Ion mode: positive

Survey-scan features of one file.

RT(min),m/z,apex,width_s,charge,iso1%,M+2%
15.45,602.568,3.1e1,6,-,-,-
15.45,621.632,3.0e1,8,-,-,-
15.45,702.682,1.7e1,4,-,-,-
15.45,583.613,1.7e1,3,-,-,-
15.45,125.976,1.0e1,8,-,-,-
15.46,549.529,3.4e1,7,-,-,-
15.46,492.458,1.8e1,6,-,-,-
15.46,693.701,1.6e1,4,-,-,-
15.47,636.642,4.5e1,7,-,-,-
15.47,465.261,3.6e1,4,-,-,-
15.47,624.642,3.0e1,4,-,-,-
15.47,577.547,2.6e1,3,-,-,-
15.47,509.498,2.0e1,18,-,-,-
15.47,506.468,2.0e1,3,-,-,-
15.47,612.666,1.3e1,3,-,-,-
15.47,631.605,2.3e1,4,-,-,-
15.47,470.472,2.0e1,3,-,-,-
15.47,311.260,1.4e1,5,-,-,-
15.48,526.539,3.4e1,3,-,-,-
15.48,672.651,2.0e1,6,-,-,-
15.48,480.457,2.0e1,6,-,-,-
15.48,597.628,2.0e1,2,-,-,-
15.48,466.439,1.9e1,5,-,-,-
15.48,494.484,1.9e1,4,-,-,-
15.49,534.509,4.4e1,6,-,-,-
15.49,650.666,3.6e1,6,-,-,-
15.49,662.662,3.5e1,4,-,-,-
15.49,523.511,2.3e1,21,-,-,-
15.49,569.600,1.6e1,6,-,-,-
15.49,716.722,1.5e1,5,-,-,-
15.49,679.694,1.0e1,3,-,-,-
15.50,604.583,4.6e1,4,-,-,-
15.50,676.666,2.7e1,6,-,-,-
15.50,482.478,2.7e1,3,-,-,-
15.50,575.539,1.8e1,4,-,-,-
15.50,674.637,1.7e1,4,-,-,-
15.51,560.526,4.0e1,10,-,-,-
15.51,568.578,3.8e1,10,-,-,-
15.51,665.667,2.1e1,4,-,-,-
15.51,617.574,1.9e1,4,-,-,-
15.52,620.614,5.1e1,7,-,-,-
15.52,511.514,2.3e1,5,-,-,-
15.52,535.509,1.8e1,4,-,-,-
15.52,100.962,1.8e1,7,-,-,-
15.52,217.112,9.2e0,4,-,-,-
15.52,108.518,7.1e0,6,-,-,-
15.52,105.957,7.0e0,5,-,-,-
15.53,588.553,4.6e1,9,-,-,-
15.53,508.284,1.9e1,5,-,-,-
15.53,492.473,1.4e1,6,-,-,-
15.53,101.967,1.1e1,4,-,-,-
15.53,156.992,9.1e0,4,-,-,-
15.53,667.696,8.1e0,5,-,-,-
15.53,582.593,3.8e1,8,-,-,-
15.53,611.634,2.1e1,5,-,-,-
15.53,527.545,1.8e1,5,-,-,-
15.53,742.735,8.1e0,5,-,-,-
15.54,554.571,5.1e1,8,-,-,-
15.54,676.678,4.2e1,3,-,-,-
15.54,556.572,3.0e1,9,-,-,-
15.54,520.487,2.9e1,6,-,-,-
15.54,678.695,2.6e1,4,-,-,-
15.54,605.585,2.5e1,5,-,-,-
15.54,629.599,2.2e1,6,-,-,-
15.54,657.595,1.1e1,4,-,-,-
15.55,512.514,4.2e1,9,-,-,-
15.55,618.601,3.9e1,7,-,-,-
15.55,505.258,3.6e1,3,-,-,-
15.55,607.596,3.4e1,9,-,-,-
15.56,602.576,3.5e1,9,1,63,-
15.56,666.684,2.9e1,3,-,-,-
15.56,447.256,2.7e1,7,-,-,-
15.56,136.026,2.6e1,7,-,-,-
15.56,453.782,2.3e1,7,-,-,-
15.56,712.673,1.8e1,4,-,-,-
15.57,574.532,3.7e1,6,-,-,-
15.57,101.008,2.6e1,6,-,-,-
15.57,102.131,1.7e1,5,-,-,-
15.57,703.674,1.3e1,5,-,-,-
15.58,498.511,2.8e1,5,-,-,-
15.58,506.474,2.4e1,4,-,-,-
15.58,110.018,1.7e1,8,-,-,-
15.58,568.584,5.1e1,6,-,-,-
15.58,594.589,4.8e1,4,-,-,-
15.58,146.985,3.5e1,5,-,-,-
15.58,596.614,3.4e1,4,-,-,-
15.58,558.517,2.4e1,4,-,-,-
15.58,229.144,8.7e0,4,-,-,-
15.59,634.627,4.2e1,3,-,-,-
15.59,546.504,3.2e1,6,-,-,-
15.59,716.706,2.2e1,4,-,-,-
15.59,533.504,1.5e1,9,-,-,-
15.60,524.521,5.0e1,13,-,-,-
15.60,508.494,3.7e1,10,-,-,-
15.60,644.610,3.1e1,7,-,-,-
15.60,245.885,3.0e1,5,-,-,-
15.60,407.340,2.8e1,7,-,-,-
15.60,572.525,2.5e1,5,-,-,-
15.60,555.569,2.2e1,6,-,-,-
15.60,507.472,1.5e1,6,-,-,-
15.60,273.171,1.0e1,4,-,-,-
15.61,664.664,3.5e1,4,-,-,-
15.61,603.571,3.3e1,14,-,-,-
15.61,652.665,3.0e1,6,-,-,-
15.61,672.641,2.7e1,5,-,-,-
15.61,649.648,2.7e1,9,-,-,-
15.61,670.628,2.4e1,3,-,-,-
15.61,586.538,2.3e1,6,-,-,-
15.61,549.519,2.2e1,6,-,-,-
15.61,631.606,1.7e1,5,-,-,-
15.61,228.212,7.9e0,5,-,-,-
15.62,526.530,4.3e1,3,-,-,-
15.62,688.683,2.8e1,5,-,-,-
15.62,521.482,1.5e1,3,-,-,-
15.62,748.770,9.1e0,4,-,-,-
15.63,540.557,5.2e1,16,-,-,-
15.63,646.629,4.5e1,23,-,-,-
15.63,535.515,2.1e1,6,-,-,-
15.64,588.549,4.7e1,12,-,-,-
15.64,142.990,2.8e1,7,-,-,-
15.64,640.583,2.3e1,4,-,-,-
15.64,611.627,2.2e1,6,-,-,-
15.64,112.091,2.0e1,3,-,-,-
15.64,692.707,1.8e1,5,-,-,-
15.64,514.536,1.8e1,3,-,-,-
15.64,494.802,1.2e1,4,-,-,-
15.64,660.651,3.4e1,6,-,-,-
15.64,715.193,2.0e1,5,-,-,-
15.64,677.665,1.9e1,4,-,-,-
15.64,687.666,1.4e1,5,-,-,-
15.65,536.520,5.0e1,5,-,-,-
15.65,624.638,4.4e1,6,1,51,-
15.65,560.522,3.8e1,8,-,-,-
15.65,145.962,3.7e1,13,-,-,-
15.65,565.556,3.4e1,17,-,-,-
15.65,674.661,3.4e1,4,-,-,-
15.65,537.525,2.9e1,7,-,-,-
15.65,172.991,9.1e0,3,-,-,-
15.65,125.971,7.1e0,6,-,-,-
15.66,607.598,3.6e1,3,-,-,-
15.66,555.576,2.4e1,4,-,-,-
15.66,429.420,2.4e1,5,-,-,-
15.66,504.470,1.6e1,8,-,-,-
15.66,443.343,9.1e0,5,-,-,-
15.67,223.995,3.6e1,6,-,-,-
15.67,508.490,3.3e1,11,-,-,-
15.67,505.262,2.4e1,4,-,-,-
15.67,114.018,1.5e1,9,-,-,-
15.67,470.482,1.4e1,4,-,-,-
15.68,628.586,3.5e1,7,-,-,-
15.68,186.987,3.2e1,3,-,-,-
15.68,644.622,3.0e1,4,-,-,-
15.68,621.620,3.0e1,5,-,-,-
15.68,714.687,1.9e1,6,-,-,-
15.68,740.708,1.2e1,5,-,-,-
15.69,648.651,4.4e1,17,-,-,-
15.69,600.560,3.7e1,3,-,-,-
15.69,633.601,3.0e1,5,-,-,-
15.69,635.636,2.8e1,6,-,-,-
15.69,702.681,2.3e1,4,-,-,-
15.69,645.621,2.2e1,3,-,-,-
15.69,110.023,1.4e1,7,-,-,-
15.69,525.528,3.5e1,5,-,-,-
15.69,672.640,3.3e1,3,-,-,-
15.69,631.586,2.4e1,6,-,-,-
15.69,561.524,2.3e1,15,-,-,-
15.69,517.455,1.3e1,5,-,-,-
15.70,551.545,3.8e1,3,-,-,-
15.70,482.478,2.6e1,5,-,-,-
15.70,629.566,2.4e1,4,-,-,-
15.70,587.530,2.2e1,3,-,-,-
15.70,659.637,2.2e1,13,-,-,-
15.70,583.614,2.0e1,5,-,-,-
15.70,558.503,1.9e1,4,-,-,-
15.70,183.975,6.1e0,4,-,-,-
15.71,650.659,4.7e1,3,-,-,-
15.71,648.638,4.6e1,6,-,-,-
15.71,313.279,3.3e1,8,-,-,-
15.71,660.638,3.0e1,6,-,-,-
15.71,575.528,2.7e1,6,-,-,-
15.71,665.688,2.1e1,8,-,-,-
15.71,681.704,1.8e1,4,-,-,-
15.71,102.125,1.6e1,5,-,-,-
15.71,171.149,1.0e1,5,-,-,-
15.72,582.603,4.2e1,7,-,-,-
15.72,496.486,2.9e1,3,-,-,-
15.72,611.626,2.7e1,3,-,-,-
15.72,572.520,2.5e1,7,-,-,-
15.72,680.716,2.1e1,7,-,-,-
15.72,103.960,2.1e1,10,-,-,-
15.72,480.461,1.8e1,8,-,-,-
15.72,544.489,1.5e1,9,-,-,-
15.73,763.443,5.0e1,3,-,-,-
15.73,660.654,4.2e1,11,-,-,-
15.73,658.631,3.7e1,9,-,-,-
15.73,165.995,2.4e1,10,-,-,-
15.73,117.960,1.3e1,4,-,-,-
15.73,490.449,1.0e1,4,-,-,-
15.74,145.958,4.7e1,8,-,-,-
15.74,146.981,2.9e1,9,-,-,-
